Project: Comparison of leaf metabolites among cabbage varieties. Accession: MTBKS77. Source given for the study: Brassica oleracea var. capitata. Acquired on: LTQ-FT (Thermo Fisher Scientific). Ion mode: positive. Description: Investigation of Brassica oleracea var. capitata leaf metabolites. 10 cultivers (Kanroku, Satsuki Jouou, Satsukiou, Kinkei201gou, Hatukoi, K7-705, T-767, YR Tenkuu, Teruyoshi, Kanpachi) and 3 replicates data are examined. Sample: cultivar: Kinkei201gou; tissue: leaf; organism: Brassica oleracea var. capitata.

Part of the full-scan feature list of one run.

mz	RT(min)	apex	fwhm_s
469.339	36.96	1.0e4	129
308.000	36.99	2.2e4	20
541.614	36.99	1.3e4	18
249.206	37.05	2.0e4	9
376.042	37.08	6.1e4	119
309.997	37.08	1.6e4	11
640.286	37.08	1.0e4	11
810.956	37.08	9.2e3	28
1119.765	37.08	9.1e3	34
223.513	37.11	1.1e4	15
224.185	37.14	1.5e4	11
389.111	37.14	9.9e3	29
1102.619	37.14	9.8e3	26
1101.766	37.14	8.4e3	84
595.287	37.17	1.7e4	11
810.454	37.17	1.1e4	65
381.035	37.21	3.5e4	33
476.262	37.21	1.5e4	12
382.029	37.24	2.9e4	19
610.211	37.24	1.3e4	33
601.350	37.24	1.1e4	17
239.211	37.24	8.7e3	12
709.447	37.24	8.3e3	15
249.206	37.27	2.1e4	10
377.032	37.27	1.5e4	195
729.526	37.27	1.1e4	25
811.919	37.30	3.3e4	185
309.997	37.30	1.7e4	10
480.156	37.30	8.2e3	25
308.000	37.37	2.3e4	12
249.206	37.37	1.9e4	10
1118.763	37.37	1.3e4	25
1120.656	37.37	9.2e3	25
1139.567	37.37	8.9e3	31
391.284	37.37	8.6e3	25
382.029	37.40	2.9e4	10
818.914	37.40	1.7e4	120
609.237	37.40	9.1e3	54
376.021	37.40	7.8e3	31
607.265	37.44	3.6e4	55
